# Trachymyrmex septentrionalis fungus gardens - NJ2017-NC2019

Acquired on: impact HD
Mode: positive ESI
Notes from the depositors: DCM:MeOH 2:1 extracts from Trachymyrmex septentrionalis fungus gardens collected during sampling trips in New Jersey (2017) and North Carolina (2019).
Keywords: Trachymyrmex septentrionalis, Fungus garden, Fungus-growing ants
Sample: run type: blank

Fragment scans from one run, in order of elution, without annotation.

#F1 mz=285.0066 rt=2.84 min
156.9893/5, 155.9860/87, 129.9863/9, 109.0165/5, 108.0122/100, 92.0145/39

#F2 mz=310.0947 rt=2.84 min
310.0948/47, 283.0645/9, 282.0618/54, 239.0723/21, 238.0688/100, 211.0756/5, 211.0390/6, 210.0715/27, 210.0346/24, 182.0417/5

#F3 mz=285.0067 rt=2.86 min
156.9884/5, 155.9857/78, 129.9878/10, 110.0280/7, 109.0155/5, 108.0122/100, 92.0147/49, 64.9992/4

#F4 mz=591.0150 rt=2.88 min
376.9893/10, 358.9781/4, 340.9677/5, 308.9882/36, 307.9914/15, 306.9896/100, 285.0079/10, 155.9856/14

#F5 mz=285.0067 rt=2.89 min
156.9886/5, 155.9857/79, 129.9876/11, 110.0281/6, 109.0155/5, 108.0122/100, 92.0147/51, 64.9993/6

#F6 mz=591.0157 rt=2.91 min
376.9861/7, 358.9760/9, 340.9677/6, 325.0003/5, 322.9564/5, 308.9879/25, 307.9928/15, 306.9906/100, 285.0085/10, 155.9846/16

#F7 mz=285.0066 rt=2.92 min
155.9854/66, 129.9878/11, 110.0278/6, 109.0154/8, 108.0120/100, 92.0146/56, 64.9989/4

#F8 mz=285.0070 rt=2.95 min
156.9908/5, 155.9853/72, 129.9886/9, 110.0279/9, 109.0162/8, 108.0122/100, 93.0168/4, 92.0150/42, 80.0114/4

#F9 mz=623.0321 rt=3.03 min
623.0315/100, 558.0159/27, 541.0059/10, 540.0036/92, 477.9845/36, 475.9889/21, 457.9785/5, 455.9828/17, 415.9665/12, 413.9700/12, 393.9623/19, 351.9512/8, 331.9437/12, 289.9295/7

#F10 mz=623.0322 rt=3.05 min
623.0319/100, 558.0149/28, 541.0084/9, 540.0041/86, 477.9850/31, 475.9884/22, 457.9760/6, 455.9825/17, 415.9657/12, 413.9693/13, 393.9629/20, 351.9515/8, 331.9425/11, 289.9297/6

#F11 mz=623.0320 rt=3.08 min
623.0314/100, 558.0154/28, 541.0067/11, 540.0031/85, 477.9848/34, 475.9882/19, 457.9785/6, 455.9820/16, 415.9656/14, 413.9701/13, 393.9624/18, 351.9504/7, 331.9430/10, 289.9306/6

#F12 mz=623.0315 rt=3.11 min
623.0317/100, 558.0157/27, 541.0064/11, 540.0037/91, 477.9853/33, 475.9893/21, 457.9780/6, 455.9822/17, 415.9658/11, 413.9698/14, 393.9630/20, 351.9496/7, 331.9427/11, 289.9285/6

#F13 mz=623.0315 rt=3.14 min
623.0318/100, 558.0151/24, 541.0072/9, 540.0038/82, 477.9854/32, 475.9889/21, 457.9780/5, 455.9817/16, 415.9652/12, 413.9690/11, 393.9630/20, 351.9503/6, 331.9430/10, 289.9290/6

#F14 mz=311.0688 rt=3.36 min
311.0690/17, 245.0851/11, 238.0690/6, 218.0043/10, 173.0345/7, 157.0546/6, 156.9874/4, 156.0511/100, 155.9856/41, 155.0421/6, 154.0357/8, 108.0122/31, 92.0147/7

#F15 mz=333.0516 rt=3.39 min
333.0532/100

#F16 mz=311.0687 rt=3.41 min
311.0683/14, 245.0862/11, 230.0618/4, 218.0036/8, 173.0348/10, 157.0541/6, 156.0511/100, 155.9856/36, 155.0428/7, 154.0352/10, 141.0257/5, 127.0211/4, 108.0121/40, 92.0147/16

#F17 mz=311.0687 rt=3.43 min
311.0683/13, 245.0873/14, 230.0612/4, 218.0041/9, 173.0345/8, 157.0544/8, 156.0511/100, 155.9860/34, 155.0420/5, 154.0347/13, 141.0248/5, 108.0124/44, 92.0146/16

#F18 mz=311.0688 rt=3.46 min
311.0679/13, 245.0884/10, 238.0679/13, 230.0603/8, 218.0045/8, 210.0367/5, 173.0351/9, 157.0539/9, 156.0514/100, 155.9858/35, 154.0357/12, 141.0255/5, 108.0117/33, 92.0145/9

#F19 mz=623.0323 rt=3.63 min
623.0318/100, 558.0157/26, 541.0062/9, 540.0036/79, 477.9853/30, 475.9896/19, 457.9777/4, 455.9832/15, 415.9643/11, 413.9700/11, 393.9642/15, 351.9511/7, 331.9426/10, 289.9300/6

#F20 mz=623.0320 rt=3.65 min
623.0319/100, 558.0151/28, 541.0073/9, 540.0035/84, 477.9855/31, 475.9891/19, 457.9791/5, 455.9830/15, 415.9652/13, 413.9705/12, 393.9628/21, 351.9507/8, 331.9430/11, 289.9293/6

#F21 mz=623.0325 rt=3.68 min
623.0312/100, 558.0143/27, 541.0062/11, 540.0034/85, 478.9821/5, 477.9851/34, 475.9887/19, 455.9810/16, 415.9651/12, 413.9694/13, 393.9627/21, 351.9500/7, 331.9426/10, 289.9294/6

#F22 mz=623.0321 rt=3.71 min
623.0317/100, 558.0144/28, 541.0060/9, 540.0038/83, 477.9854/32, 475.9895/19, 457.9809/5, 455.9817/18, 415.9665/12, 413.9715/12, 393.9635/19, 351.9500/7, 331.9439/9, 289.9304/5

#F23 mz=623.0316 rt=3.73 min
623.0315/100, 558.0144/28, 541.0066/9, 540.0037/85, 477.9842/34, 475.9888/18, 457.9786/5, 455.9820/21, 415.9653/12, 413.9711/12, 393.9625/21, 351.9495/10, 331.9425/12, 289.9299/5

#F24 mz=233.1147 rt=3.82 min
233.1149/65, 218.0898/100, 217.0818/39, 205.0804/59, 204.0723/62, 203.0652/91, 192.0691/21, 191.0638/70, 190.0562/18, 178.0532/20, 155.0600/22, 117.0393/29, 105.0373/30, 91.0191/39

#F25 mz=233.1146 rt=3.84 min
233.1139/69, 218.0891/100, 217.0812/44, 205.0798/44, 204.0718/67, 203.0644/84, 192.0704/18, 191.0634/83, 190.0560/16, 178.0538/31, 155.0597/24, 117.0390/38, 105.0377/31, 91.0191/43

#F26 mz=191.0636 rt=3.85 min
191.0638/100, 189.0478/49, 178.0532/5, 166.0491/4, 165.0454/31, 152.0341/4

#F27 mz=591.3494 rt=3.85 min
279.1788/20, 278.1754/100, 233.1139/16

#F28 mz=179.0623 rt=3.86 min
179.0602/100, 177.0471/45, 176.0381/14, 169.0426/6, 153.0438/5, 152.0351/35, 151.0274/7, 91.0207/5

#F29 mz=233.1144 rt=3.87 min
233.1139/76, 219.0934/20, 218.0889/100, 217.0813/43, 205.0801/54, 204.0717/73, 203.0646/83, 192.0690/22, 191.0636/83, 178.0536/31, 155.0592/26, 117.0386/37, 105.0380/28, 91.0189/53

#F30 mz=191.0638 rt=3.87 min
191.0629/100, 189.0482/56, 178.0557/5, 166.0504/3, 165.0455/34, 152.0361/5, 141.0448/3, 115.0230/4
